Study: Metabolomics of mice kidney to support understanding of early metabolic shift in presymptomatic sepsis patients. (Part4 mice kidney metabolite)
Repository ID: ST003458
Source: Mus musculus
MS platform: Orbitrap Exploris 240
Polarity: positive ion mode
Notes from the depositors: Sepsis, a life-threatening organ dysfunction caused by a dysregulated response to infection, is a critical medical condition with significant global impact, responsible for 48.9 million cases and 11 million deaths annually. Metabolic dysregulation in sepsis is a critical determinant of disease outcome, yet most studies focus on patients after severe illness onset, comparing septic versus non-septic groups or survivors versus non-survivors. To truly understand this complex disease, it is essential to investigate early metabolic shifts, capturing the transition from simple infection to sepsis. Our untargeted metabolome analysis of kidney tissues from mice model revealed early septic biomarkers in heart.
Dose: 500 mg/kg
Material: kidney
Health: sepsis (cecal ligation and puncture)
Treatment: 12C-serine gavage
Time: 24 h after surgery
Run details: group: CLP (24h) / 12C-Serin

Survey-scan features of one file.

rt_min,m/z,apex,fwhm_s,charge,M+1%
4.67,388.256,9.2e5,3,-,-
4.67,506.955,8.7e5,3,3,77
4.67,248.653,7.8e5,3,-,-
4.67,196.181,5.6e5,3,-,-
4.67,319.696,5.2e5,3,-,-
4.67,259.104,4.0e5,3,-,-
4.68,373.256,2.4e6,3,1,18
4.68,383.139,1.9e6,3,1,17
4.68,624.394,1.5e6,3,-,-
4.68,282.142,1.2e6,3,-,-
4.68,112.050,8.5e5,3,-,-
4.68,586.849,5.4e5,3,2,70
4.68,147.076,4.7e5,3,-,-
4.68,243.134,4.4e5,2,-,-
4.68,339.659,4.0e5,3,-,-
4.68,507.794,3.6e5,3,-,-
4.69,204.134,2.1e6,3,-,-
4.69,354.202,2.0e6,3,-,-
4.69,452.728,1.9e6,3,2,48
4.69,654.357,1.0e6,3,1,34
4.69,237.163,8.2e5,2,-,-
4.69,235.129,6.8e5,3,-,-
4.70,258.156,1.1e6,2,-,-
4.70,118.086,8.4e5,5,-,-
4.70,144.066,6.6e5,3,-,-
4.70,233.113,5.3e5,3,-,-
4.70,359.204,4.0e5,3,-,-
4.70,255.095,4.0e5,3,-,-
4.70,316.162,3.9e5,3,-,-
4.70,375.236,3.8e5,3,-,-
4.71,795.447,1.3e6,3,2,95
4.71,222.656,9.8e5,3,2,24
4.71,303.166,6.5e5,4,-,-
4.71,282.169,5.1e5,3,2,25
4.71,436.199,4.9e5,3,-,-
4.71,398.227,3.6e5,3,-,-
4.72,124.052,1.7e6,3,1,7
4.72,568.976,9.8e5,3,3,89
4.72,322.222,5.8e5,3,2,27
4.72,359.240,3.9e5,2,-,-
4.74,185.165,9.4e5,4,1,11
4.74,284.664,7.4e5,2,-,-
4.74,365.174,6.0e5,3,-,-
4.74,90.055,4.5e5,5,-,-
4.74,307.025,4.0e5,3,-,-
4.74,347.028,4.0e5,3,-,-
4.74,203.103,3.7e5,3,-,-
4.75,416.262,8.1e5,3,-,-
4.75,384.188,6.6e5,4,-,-
4.75,258.174,5.2e5,6,2,24
4.75,272.161,4.6e5,3,1,23
4.75,145.049,3.5e5,3,-,-
4.76,86.096,2.5e6,3,-,-
4.76,269.161,2.2e6,3,-,-
4.76,251.106,1.6e6,3,-,-
4.76,255.132,7.6e5,3,-,-
4.76,287.687,5.8e5,3,2,24
4.76,386.251,4.5e5,2,-,-
4.76,245.113,3.5e5,3,-,-
4.77,219.712,1.7e6,2,2,22
4.77,267.134,1.3e6,3,-,-
4.77,373.232,5.7e5,3,-,-
4.77,303.179,5.0e5,2,-,-
4.77,318.166,5.0e5,4,-,-
4.77,527.279,3.5e5,3,-,-
4.78,286.187,2.1e6,3,1,12
4.78,487.251,3.8e5,3,-,-
4.79,218.139,2.3e6,3,1,9
4.79,166.072,1.6e6,3,-,-
4.79,301.187,1.6e6,3,2,25
4.79,373.219,8.0e5,3,-,-
4.79,427.230,5.8e5,3,-,-
4.79,377.197,4.3e5,3,-,-
4.79,473.272,4.1e5,2,3,84
4.79,532.309,3.6e5,3,-,-
4.80,322.080,2.1e6,3,-,-
4.80,388.173,1.4e6,3,-,-
4.80,339.059,1.1e6,3,-,-
4.80,675.331,9.0e5,3,-,-
4.80,359.240,8.0e5,3,-,-
4.80,488.265,6.4e5,3,2,49
4.80,278.676,6.0e5,3,-,-
4.80,264.144,3.5e5,5,-,-
4.82,276.155,1.3e6,3,-,-
4.82,398.203,1.1e6,3,-,-
4.82,340.198,1.0e6,3,-,-
4.82,637.347,6.5e5,3,2,76
4.82,250.153,4.6e5,2,-,-
4.82,72.044,3.8e5,4,-,-
4.83,592.655,1.1e6,3,3,99
4.83,229.155,8.3e5,4,-,-
4.83,407.207,7.9e5,3,-,-
4.83,409.220,5.8e5,3,-,-
4.83,460.249,4.4e5,3,3,72
4.83,290.135,3.9e5,4,-,-
4.83,397.124,3.6e5,3,-,-
4.84,404.250,6.1e5,4,-,-
4.84,445.277,5.8e5,4,-,-
4.84,279.137,4.7e5,3,-,-
4.85,416.262,1.4e6,4,1,18
4.85,384.188,8.1e5,3,1,18
4.85,156.138,4.0e5,3,-,-
4.85,476.283,3.8e5,2,-,-
4.86,215.103,2.5e6,3,1,10
4.86,359.265,2.4e6,3,-,-
4.86,228.087,8.0e5,4,1,11
4.86,417.246,7.5e5,3,-,-
4.86,409.245,7.0e5,3,-,-
4.86,258.174,6.9e5,3,2,18
4.86,311.124,6.4e5,3,-,-
4.86,318.177,4.8e5,3,-,-
4.86,388.219,4.2e5,3,-,-
4.88,445.733,2.1e6,3,2,41
4.88,252.159,8.0e5,7,1,15
4.88,366.693,7.6e5,3,2,64
4.88,288.156,5.9e5,3,-,-
4.88,517.160,3.5e5,3,-,-
4.89,317.218,1.8e6,3,1,12
4.89,345.213,1.2e6,3,-,-
4.89,306.166,9.4e5,3,1,14
4.89,357.717,7.9e5,3,2,31
4.89,260.160,7.1e5,3,1,12
4.89,424.207,5.1e5,3,2,43
4.89,171.113,4.5e5,3,-,-
4.90,389.224,2.1e6,3,3,61
4.90,196.097,8.2e5,3,-,-
4.90,317.182,7.1e5,3,-,-
4.90,583.334,5.7e5,5,2,58
4.90,304.187,5.1e5,3,-,-
4.90,292.169,4.9e5,3,-,-
4.90,375.235,4.5e5,3,1,18
4.90,331.198,3.8e5,3,-,-
4.91,337.191,1.2e6,3,2,30
4.91,435.202,9.7e5,3,-,-
4.91,320.182,4.9e5,3,-,-
4.91,415.196,4.4e5,4,2,33
4.91,384.711,3.8e5,3,-,-
4.92,359.240,2.4e6,3,1,17
4.92,222.656,1.3e6,3,2,22
4.92,259.161,1.1e6,3,3,53
4.92,317.698,9.4e5,2,2,29
4.92,164.057,7.0e5,3,-,-
4.92,401.982,6.7e5,2,-,-
4.92,401.731,6.3e5,3,-,-
4.92,802.456,5.4e5,3,2,87
4.92,270.648,4.9e5,3,-,-
4.93,489.249,1.6e6,3,2,43
4.93,81.033,9.6e5,3,-,-
4.93,175.048,8.9e5,3,-,-
4.93,229.082,7.6e5,2,-,-
4.93,117.055,6.1e5,3,-,-
4.93,165.041,5.2e5,3,-,-
4.93,99.044,4.8e5,3,-,-
4.93,234.650,3.6e5,3,-,-
4.94,356.745,2.5e6,3,2,40
4.94,411.272,2.4e6,3,1,22
4.94,206.139,1.5e6,3,2,17
4.94,582.336,1.5e6,3,-,-
4.94,359.265,1.5e6,3,-,-
4.94,154.050,1.3e6,3,-,-
4.94,430.241,1.2e6,3,-,-
4.94,197.626,1.1e6,3,-,-
4.94,311.665,6.0e5,2,-,-
4.94,168.066,4.2e5,3,-,-
4.94,303.166,3.5e5,3,-,-
4.96,253.118,2.0e6,3,1,12
4.96,270.156,1.6e6,3,2,24
4.96,398.203,1.4e6,3,1,16
4.96,260.635,6.5e5,3,-,-
4.96,352.697,4.5e5,3,-,-
4.96,404.214,3.9e5,3,-,-
4.96,262.165,3.5e5,3,-,-
4.97,301.151,1.4e6,3,1,14
4.97,381.213,7.7e5,3,1,20
4.97,422.240,6.3e5,3,-,-
4.97,323.133,4.7e5,3,-,-
4.97,112.050,4.4e5,3,-,-
4.97,345.225,3.9e5,3,-,-
4.98,465.293,2.3e6,3,3,69
4.98,697.436,1.3e6,3,2,73
4.98,86.060,1.2e6,3,-,-
4.98,484.300,1.2e6,3,3,68
4.98,350.732,7.4e5,3,-,-
4.98,258.174,7.2e5,3,-,-
4.98,768.401,5.6e5,3,-,-
4.98,231.134,5.5e5,3,-,-
4.98,176.092,5.5e5,3,-,-
4.98,292.133,5.4e5,3,-,-
4.98,244.171,4.7e5,3,-,-
4.98,725.946,4.4e5,2,2,86
4.98,264.144,3.6e5,5,-,-
4.99,478.108,1.4e6,3,-,-
4.99,222.112,9.1e5,14,-,-
4.99,568.976,5.0e5,3,3,96
4.99,432.257,4.4e5,3,-,-
4.99,374.240,4.0e5,3,-,-
4.99,368.229,3.9e5,3,-,-
4.99,146.081,3.8e5,3,-,-
4.99,445.241,3.8e5,3,3,69
4.99,564.841,3.8e5,3,2,64
5.00,244.129,1.9e6,3,-,-
5.00,225.121,9.7e5,3,-,-
5.00,385.129,9.1e5,3,-,-
5.00,417.246,7.3e5,3,-,-
5.00,293.693,4.5e5,3,-,-
5.00,455.272,4.3e5,3,2,55
5.00,393.198,3.8e5,3,-,-
5.00,136.076,3.8e5,3,-,-
5.00,402.271,3.5e5,3,-,-
5.01,467.267,1.5e6,3,2,51
5.01,498.256,1.4e6,3,1,24
5.01,380.227,7.3e5,3,-,-
5.01,405.271,7.3e5,3,-,-
5.01,389.251,6.0e5,3,-,-
5.01,263.124,5.2e5,3,-,-
5.01,147.047,4.6e5,2,-,-
5.01,402.247,4.6e5,3,-,-
5.01,425.215,4.0e5,3,-,-
5.01,448.277,4.0e5,4,-,-
5.01,164.074,3.7e5,3,-,-
5.02,246.145,2.2e6,3,-,-
5.02,328.696,1.0e6,3,2,28
5.02,268.127,5.9e5,3,-,-
5.02,70.065,4.7e5,3,-,-
5.02,478.268,4.7e5,5,1,18
5.03,436.272,1.8e6,3,2,45
5.03,326.182,1.2e6,3,1,14
5.03,359.265,1.1e6,3,-,-
5.03,340.198,9.1e5,3,1,18
5.03,437.250,4.7e5,3,1,17
5.03,155.081,3.8e5,3,-,-
5.05,471.220,2.0e6,3,-,-
5.05,459.293,1.7e6,3,-,-
5.05,515.192,1.3e6,2,-,-
5.05,556.284,8.3e5,2,-,-
5.05,276.144,7.8e5,3,-,-
5.05,317.182,5.8e5,4,1,16
5.05,370.209,4.8e5,4,-,-
5.05,152.057,4.6e5,3,-,-
5.05,257.113,4.4e5,5,-,-
5.05,530.304,4.0e5,3,-,-
5.05,317.218,3.6e5,5,-,-
5.06,460.288,1.1e6,2,1,21
5.06,138.043,7.8e5,3,-,-
5.06,575.125,7.5e5,3,-,-
5.06,153.066,7.4e5,3,-,-
5.06,187.108,6.7e5,3,-,-
5.06,369.013,5.3e5,3,-,-
5.06,398.203,5.3e5,2,-,-
5.06,732.389,4.8e5,2,-,-
5.06,389.239,4.4e5,2,-,-
5.07,307.044,1.1e6,5,1,10
5.07,638.410,1.0e6,3,-,-
5.07,485.199,9.8e5,2,-,-
5.07,388.256,9.2e5,4,1,16
5.07,409.219,7.5e5,3,-,-
5.07,442.769,6.9e5,3,2,47
5.07,366.698,6.0e5,3,-,-
5.07,258.145,3.8e5,4,-,-
5.08,217.118,2.1e6,3,-,-
5.08,417.246,1.7e6,4,1,16
5.08,201.123,1.4e6,3,-,-
5.08,515.793,1.3e6,3,2,61
5.08,375.235,1.1e6,3,1,14
5.08,502.785,7.9e5,3,2,56
5.08,597.327,6.8e5,3,3,97
5.08,316.187,5.8e5,3,-,-
5.08,501.267,5.4e5,3,1,24
5.08,336.724,4.4e5,3,-,-
5.08,583.320,3.8e5,3,2,74
5.09,427.266,2.0e6,3,2,47
5.09,307.122,1.9e6,3,1,16
5.09,274.176,1.7e6,3,-,-
5.09,388.154,1.0e6,3,-,-
5.09,430.223,6.0e5,3,-,-
5.09,199.144,5.5e5,3,-,-
5.09,479.255,5.1e5,3,1,34
5.09,225.645,4.5e5,3,-,-
5.10,359.265,1.6e6,3,1,19
5.10,466.241,1.4e6,3,1,22
5.10,223.118,8.1e5,16,1,10
5.11,284.166,1.1e6,2,2,28
5.11,152.057,1.0e6,3,-,-
5.11,303.166,9.5e5,3,-,-
5.11,374.240,9.2e5,3,-,-
5.11,269.113,7.8e5,3,-,-
5.11,374.204,5.3e5,3,-,-
5.11,399.259,4.9e5,3,-,-
5.11,482.612,4.8e5,3,3,74
5.11,399.923,4.4e5,3,3,75
5.11,422.256,4.2e5,3,-,-
5.11,347.193,4.1e5,5,-,-
5.11,222.079,3.7e5,3,-,-
5.11,529.273,3.5e5,3,-,-
5.12,428.287,2.3e6,4,1,24
5.12,284.099,1.4e6,3,-,-
5.12,331.198,1.1e6,3,-,-
5.12,331.234,1.0e6,3,1,17
5.12,326.182,8.2e5,3,-,-
5.12,284.124,4.8e5,3,-,-
5.12,490.599,3.9e5,3,3,72
5.12,643.007,3.7e5,3,3,97
5.12,435.740,3.5e5,3,-,-
5.13,225.121,1.8e6,3,1,9
5.13,290.171,8.0e5,3,1,16
5.13,332.182,7.6e5,3,1,12
5.13,484.954,7.3e5,3,3,78
5.13,471.220,7.1e5,3,1,20
5.13,430.228,7.0e5,3,-,-
5.13,522.277,5.9e5,3,-,-
5.13,360.706,5.3e5,3,-,-
5.13,302.135,4.8e5,3,-,-
5.13,508.288,4.6e5,3,-,-
5.13,442.278,4.1e5,5,1,24
5.13,342.127,3.8e5,3,-,-
5.15,405.271,1.5e6,3,-,-
5.15,344.674,8.4e5,3,2,32
5.15,529.309,7.0e5,3,-,-
5.15,486.262,5.4e5,3,2,33
5.15,285.184,4.6e5,4,3,37
5.15,478.244,4.2e5,3,-,-
5.15,647.678,3.9e5,4,3,94
5.16,246.145,2.4e6,3,-,-
5.16,89.060,1.2e6,3,-,-
5.16,241.118,1.2e6,3,-,-
5.16,387.272,1.1e6,3,-,-
5.16,240.134,9.3e5,2,-,-
5.16,258.145,9.2e5,3,-,-
5.16,409.219,8.0e5,3,-,-
5.16,317.218,5.8e5,4,-,-
5.16,551.312,5.8e5,3,2,50
5.16,361.208,5.0e5,4,-,-
5.16,239.103,4.5e5,3,-,-
5.16,286.176,4.4e5,3,-,-
5.16,404.951,4.4e5,3,3,58
5.16,529.825,4.1e5,4,2,57
5.16,485.236,4.0e5,3,-,-
5.16,173.078,3.6e5,3,-,-
5.17,533.293,1.6e6,3,1,27
5.17,245.113,1.2e6,3,-,-
5.17,136.062,7.5e5,3,-,-
5.17,296.124,7.4e5,3,-,-
5.17,601.836,6.5e5,3,2,57
5.17,495.249,5.3e5,3,-,-
5.17,482.249,5.1e5,3,2,55
5.17,475.288,4.9e5,3,-,-
5.17,388.256,4.4e5,3,-,-
5.17,318.166,4.3e5,3,-,-
5.17,381.213,4.2e5,3,-,-
5.17,368.229,3.8e5,3,-,-
5.18,292.169,1.5e6,3,1,17
5.18,219.086,1.1e6,3,-,-
5.18,455.225,1.0e6,3,1,18
5.18,293.113,1.0e6,3,-,-
5.18,259.079,7.9e5,3,-,-
5.18,201.076,7.9e5,3,-,-
5.18,141.018,7.3e5,3,-,-
5.18,254.123,5.8e5,3,-,-
5.18,177.039,4.9e5,3,-,-
5.18,85.028,4.2e5,3,-,-
5.18,544.275,3.5e5,3,-,-
5.19,499.288,2.4e6,3,1,29
5.19,467.225,1.7e6,3,1,21
5.19,460.276,1.4e6,3,1,24
5.19,298.137,1.2e6,3,1,10
5.19,291.049,9.2e5,3,-,-
5.19,90.055,8.3e5,3,-,-
5.19,505.204,8.0e5,3,-,-
5.19,430.314,5.9e5,4,1,23
5.19,215.660,5.7e5,4,2,21
5.19,345.213,5.7e5,3,-,-
5.19,187.108,5.2e5,3,-,-
5.19,274.140,4.6e5,3,-,-
5.19,114.055,4.4e5,3,-,-
5.19,138.043,3.8e5,3,-,-
5.19,398.738,3.6e5,2,-,-
5.20,334.690,2.6e6,3,2,30
5.20,253.118,1.8e6,3,-,-
5.20,243.183,7.0e5,3,-,-
5.20,485.359,5.7e5,3,-,-
5.20,525.327,4.5e5,3,2,54
5.20,668.373,4.5e5,3,-,-
5.20,430.277,4.3e5,3,-,-
5.21,400.201,1.7e6,3,2,35
5.21,387.272,1.4e6,3,1,19
5.21,444.293,1.1e6,3,1,23
5.21,287.171,9.9e5,3,-,-
5.21,573.336,8.9e5,3,1,26
5.21,99.044,8.3e5,3,-,-
5.21,423.716,6.7e5,3,2,36
5.21,289.176,5.5e5,3,-,-
5.21,375.187,4.8e5,3,-,-
5.21,361.245,4.8e5,4,-,-
5.21,344.197,4.6e5,3,-,-
5.21,452.617,4.5e5,3,3,93
5.21,678.423,4.2e5,2,2,58
5.22,359.240,1.5e6,3,1,16
5.22,555.253,1.1e6,3,-,-
5.22,244.191,8.6e5,3,-,-
5.22,318.185,7.0e5,3,2,29
